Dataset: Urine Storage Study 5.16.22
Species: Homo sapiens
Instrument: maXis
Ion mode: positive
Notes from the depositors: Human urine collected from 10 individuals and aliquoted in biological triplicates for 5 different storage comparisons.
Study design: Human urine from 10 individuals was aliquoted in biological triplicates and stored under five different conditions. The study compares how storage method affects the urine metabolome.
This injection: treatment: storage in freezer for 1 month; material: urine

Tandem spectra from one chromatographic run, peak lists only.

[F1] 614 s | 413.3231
123.0405(11)
137.0567(6)
207.0989(6)
209.0774(12)
223.0932(7)
224.0963(6)
253.1053(6)
323.1461(5)
413.3246(100)

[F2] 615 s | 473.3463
137.0582(6)
165.0525(6)
181.0836(6)
197.0790(16)
209.0772(8)
221.1140(7)
247.0877(5)
471.3390(6)
473.3462(100)

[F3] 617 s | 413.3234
181.0820(6)
197.0789(8)
209.0753(14)
337.1610(5)
411.1953(6)
413.3229(100)

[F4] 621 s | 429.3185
123.0366(7)
181.0844(7)
197.0779(4)
223.1001(5)
237.1101(4)
368.3925(12)
427.2650(4)
429.3191(100)

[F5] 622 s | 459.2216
123.0423(18)
137.0586(19)
181.0822(8)
183.0609(6)
195.1005(7)
197.0757(5)
237.1109(6)
255.1225(5)
269.1354(5)
309.1380(5)
403.2886(5)
457.2067(7)
457.2827(8)
457.3485(100)

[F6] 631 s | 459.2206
121.0649(4)
123.0422(15)
123.0770(4)
181.0811(6)
195.0988(4)
197.0820(7)
255.1218(8)
269.1324(4)
457.2675(7)
457.3508(100)

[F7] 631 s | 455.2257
123.0425(96)
135.0802(27)
179.1063(41)
181.0822(35)
193.0846(34)
195.0970(49)
209.0791(100)
251.0875(25)
251.1272(35)
255.1238(44)
261.1364(27)
267.1176(27)
295.1527(59)
453.1999(32)
453.2374(51)
455.2287(36)

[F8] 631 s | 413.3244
97.0649(7)
123.0356(5)
197.0797(6)
209.0783(9)
351.1373(6)
413.3251(100)

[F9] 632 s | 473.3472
114.0656(6)
123.0417(21)
179.0678(5)
181.0829(7)
195.0989(5)
209.0781(7)
209.1169(6)
237.1096(9)
255.1221(8)
267.1219(8)
471.3223(7)
473.3458(100)

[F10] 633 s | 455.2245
123.0424(100)
137.0567(78)
195.0944(52)
209.0816(82)
223.0978(79)
235.1234(45)
239.0875(44)
295.1520(70)
365.1454(48)
455.2240(57)

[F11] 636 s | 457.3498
123.0402(12)
137.0588(4)
138.0667(4)
139.0729(4)
179.0717(4)
179.1051(5)
181.0815(7)
193.0851(5)
197.0797(4)
237.1122(9)
240.0953(4)
251.1261(5)
255.1244(6)
267.1154(5)
311.1525(4)
457.3485(100)

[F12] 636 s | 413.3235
123.0401(6)
137.0567(8)
179.0661(6)
197.0764(8)
209.0807(15)
210.0843(5)
237.1120(5)
267.1217(10)
279.1599(7)
413.3235(100)

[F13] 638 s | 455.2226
114.0661(40)
121.0621(42)
123.0411(100)
137.0593(41)
179.0672(53)
179.1025(72)
193.0929(41)
195.1002(70)
197.0745(41)
209.0777(98)
251.1060(41)
297.1376(54)

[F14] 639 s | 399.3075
93.0709(4)
121.0634(5)
123.0416(5)
123.0835(4)
133.0961(4)
147.0793(4)
153.0509(4)
165.0925(8)
181.0844(8)
197.0770(4)
209.0810(10)
267.1216(6)
397.2876(4)
399.3080(100)

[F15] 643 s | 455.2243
123.0397(100)
137.0564(68)
165.0505(63)
179.1065(54)
181.0806(32)
193.0847(86)
195.0983(51)
207.1002(33)
209.0785(77)
223.0943(67)
235.1285(37)
237.1103(62)
267.1169(51)
339.1366(33)
453.2442(37)

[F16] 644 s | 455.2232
121.0611(38)
123.0415(100)
137.0581(51)
163.0752(43)
181.0834(77)
183.0697(54)
209.0762(92)
237.1103(52)
267.1266(45)
268.1216(33)
293.1340(34)
453.2105(33)

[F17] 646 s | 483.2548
123.0406(100)
133.0854(95)
137.0561(71)
177.0897(52)
181.0808(90)
193.0809(67)
195.0994(76)
209.0772(86)
235.1313(83)
237.1128(99)
239.1226(83)
245.0858(56)
279.1227(68)
291.1508(54)
295.1550(56)
481.2419(63)
483.2535(84)

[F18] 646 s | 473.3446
114.0662(5)
123.0415(8)
137.0571(10)
197.0735(11)
211.0938(6)
237.1088(6)
471.3011(6)
471.3311(10)
473.3449(100)

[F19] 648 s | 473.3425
123.0402(7)
137.0559(7)
181.0814(7)
193.0835(4)
195.0985(6)
197.0772(7)
209.0773(7)
255.1147(5)
271.1160(5)
283.1122(6)
417.2974(5)
471.3062(8)
473.3418(100)

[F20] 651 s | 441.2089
121.0622(42)
123.0417(72)
137.0562(59)
177.0910(33)
179.0670(53)
197.0788(100)
209.0767(55)
223.0892(39)
235.1354(28)
255.1211(29)
267.1216(50)
295.1568(30)
365.1693(28)
439.2250(48)

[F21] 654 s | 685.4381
685.4379(100)
685.6130(1)

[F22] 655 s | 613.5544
123.0422(10)
133.0851(6)
137.0571(11)
139.0775(4)
164.0758(4)
179.0710(5)
181.0810(6)
191.0683(4)
195.1018(8)
209.0786(8)
223.0929(6)
237.1123(5)
295.1171(4)
341.1639(4)
611.3311(5)
611.5295(24)
613.5544(100)

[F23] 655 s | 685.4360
685.4354(100)

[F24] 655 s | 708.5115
123.0404(3)
197.0737(2)
363.1738(2)
439.2049(14)
440.2024(4)
495.2670(80)
496.2682(20)
497.2727(5)
551.3290(90)
552.3328(35)
553.3327(9)
607.3922(100)
608.3945(35)
609.3915(5)
663.4534(73)
664.4579(38)
665.4617(8)
687.4716(3)
708.5054(18)

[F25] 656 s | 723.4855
439.2046(4)
495.2649(26)
496.2682(6)
551.3286(29)
552.3320(12)
553.3363(2)
607.3907(29)
608.3934(11)
609.3989(2)
663.4532(18)
664.4565(9)
665.4579(2)
685.4359(100)
686.4408(34)
687.4427(3)

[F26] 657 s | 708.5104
137.0549(3)
179.0663(3)
209.0778(4)
237.1054(4)
255.1198(3)
265.1012(4)
361.2445(3)
363.1826(3)
365.1941(3)
383.1433(4)
423.2036(3)
439.1999(10)
440.1956(7)
495.2628(80)
496.2677(37)
497.2739(8)
551.3287(100)
552.3263(26)
553.3294(11)
607.3885(69)
608.3957(31)
609.3951(9)
663.4510(62)
664.4562(32)
665.4568(7)
687.4783(4)
688.4553(3)
708.5103(21)

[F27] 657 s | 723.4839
439.1982(5)
495.2648(23)
496.2688(6)
551.3264(26)
552.3337(6)
607.3890(22)
608.3945(10)
609.3976(2)
663.4556(11)
664.4490(5)
685.4347(100)
686.4374(32)
687.4379(3)

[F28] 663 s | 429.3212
123.0420(9)
179.0669(5)
223.0971(10)
427.2852(6)
429.3214(100)

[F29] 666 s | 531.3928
123.0424(5)
181.0850(4)
195.1034(5)
197.0802(6)
209.0776(4)
223.0954(3)
251.1311(4)
255.1241(4)
529.3719(8)
529.4235(4)
531.3891(100)

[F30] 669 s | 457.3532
123.0431(14)
137.0602(15)
164.0809(5)
179.0680(8)
181.0856(17)
183.0618(5)
197.0810(12)
209.0777(11)
255.1212(10)
269.1361(6)
295.1529(7)
309.1376(6)
329.1657(6)
457.3503(100)

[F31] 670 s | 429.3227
123.0425(11)
197.0793(11)
239.1042(4)
427.2691(3)
427.3034(6)
429.3208(100)

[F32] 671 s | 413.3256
97.0654(8)
195.1006(6)
197.0857(6)
205.0902(5)
209.0802(17)
223.0949(8)
251.1299(5)
267.1189(6)
279.1598(7)
413.3253(100)

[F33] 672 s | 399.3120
121.0628(10)
123.0446(8)
137.0582(10)
165.0881(5)
197.0781(8)
209.0806(6)
210.0833(5)
379.3169(5)
397.1906(6)
399.3109(100)

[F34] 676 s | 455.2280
123.0411(100)
137.0575(45)
181.0843(36)
193.0866(36)
209.0763(32)
235.1316(29)
237.1092(54)
307.1542(27)
323.1490(30)
325.1258(31)
453.2546(42)
455.2232(33)

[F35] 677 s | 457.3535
123.0442(10)
137.0595(11)
181.0861(6)
183.0640(6)
197.0802(7)
237.1134(5)
239.0901(5)
251.1297(8)
253.1023(5)
455.2149(4)
457.3523(100)

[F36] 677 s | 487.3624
123.0411(5)
137.0565(6)
177.0906(4)
181.0823(4)
197.0788(3)
209.0791(5)
305.1645(3)
485.2798(4)
485.3498(4)
487.3630(100)

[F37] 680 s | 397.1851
123.0436(81)
181.0839(42)
193.0856(47)
207.1012(45)
209.0805(100)
235.1357(37)
267.1169(74)
395.1894(64)

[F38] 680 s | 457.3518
123.0425(14)
137.0594(5)
165.0500(4)
177.0876(4)
181.0812(5)
183.0640(7)
209.0818(5)
211.0984(5)
239.0874(5)
253.1418(6)
255.1226(8)
455.3271(5)
457.3526(100)

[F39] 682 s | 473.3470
123.0416(7)
124.0474(6)
181.0819(5)
197.0791(7)
207.1004(6)
209.0786(8)
211.0934(6)
237.1097(5)
255.1277(7)
471.2900(5)
471.3304(6)
473.3491(100)

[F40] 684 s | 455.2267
121.0657(27)
123.0416(100)
169.0476(32)
181.0830(44)
193.0847(28)
197.0770(56)
209.0804(92)
237.1068(28)
239.0907(38)
255.1188(54)
267.1219(40)
295.1487(28)

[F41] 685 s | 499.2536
121.0631(40)
123.0406(100)
124.0475(53)
137.0580(48)
163.0745(40)
177.0905(49)
181.0820(92)
195.0992(45)
197.0772(36)
209.0774(70)
211.0948(32)
223.0928(36)
237.1111(73)
239.0954(46)
267.1198(48)
295.1548(59)
497.2762(40)

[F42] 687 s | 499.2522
123.0428(100)
133.0876(33)
181.0836(98)
195.0954(47)
209.0767(39)
222.1186(34)
223.0947(69)
235.1319(37)
237.1117(47)
251.1300(45)
255.1192(56)
267.1263(35)
309.1701(36)
311.1552(41)
369.1869(45)
497.2699(34)

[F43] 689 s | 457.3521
123.0408(7)
138.0652(6)
181.0880(5)
193.0889(8)
197.0796(7)
209.0795(7)
237.1120(6)
267.1205(7)
311.1511(4)
457.3523(100)

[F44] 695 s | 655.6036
123.0429(5)
181.0804(3)
211.0965(2)
223.0997(2)
235.1320(3)
267.1241(3)
311.1541(3)
329.1589(3)
351.1435(2)
361.2507(2)
655.6025(100)

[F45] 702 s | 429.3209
123.0397(10)
163.0728(6)
427.2700(9)
429.3199(100)

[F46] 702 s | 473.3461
121.0663(8)
123.0411(12)
181.0815(5)
197.0799(12)
249.1124(5)
267.1197(11)
471.3078(5)
473.3476(100)

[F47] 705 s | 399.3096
93.0693(4)
121.0629(6)
123.0399(10)
193.0846(7)
195.0936(6)
197.0803(6)
209.0792(9)
217.1058(4)
224.0267(4)
267.1195(7)
399.3097(100)

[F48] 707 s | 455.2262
121.0634(82)
123.0403(98)
181.0853(100)
183.0622(71)
209.0790(87)
221.1173(49)
237.1072(71)
325.1258(52)
452.2974(59)

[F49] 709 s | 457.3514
123.0413(9)
137.0579(6)
158.9639(4)
195.0972(5)
209.0797(11)
239.1250(5)
267.1187(6)
455.2607(5)
457.3509(100)

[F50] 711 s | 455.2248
123.0405(59)
137.0556(46)
163.0776(57)
181.0851(63)
193.0845(67)
209.0757(56)
235.1268(46)
237.1095(100)
265.1051(64)
267.1181(78)
379.1723(58)
453.2002(48)

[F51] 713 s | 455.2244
123.0417(93)
181.0845(100)
193.0843(65)
209.0794(33)
211.0927(35)
237.1097(43)
265.1062(43)
267.1268(44)
453.2147(45)
455.2191(40)

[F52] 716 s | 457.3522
95.0466(6)
123.0391(13)
137.0584(12)
181.0818(17)
191.0708(6)
193.0834(6)
195.0981(7)
197.0767(13)
209.0796(9)
211.0951(6)
237.1091(6)
255.1209(7)
267.1253(6)
269.1356(4)
293.1391(5)
295.1519(5)
455.2703(6)
455.3393(7)
457.3519(100)

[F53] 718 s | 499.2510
97.0629(26)
123.0407(100)
137.0567(60)
163.0749(39)
163.1086(28)
177.0910(44)
181.0851(85)
183.0655(29)
193.0841(60)
195.0967(34)
197.0741(27)
223.0934(38)
235.1319(25)
237.1112(52)
241.1015(35)
249.1063(26)
251.1260(29)
255.1194(52)
269.1418(28)
295.1535(38)
367.1642(29)
379.1808(27)
497.2706(60)
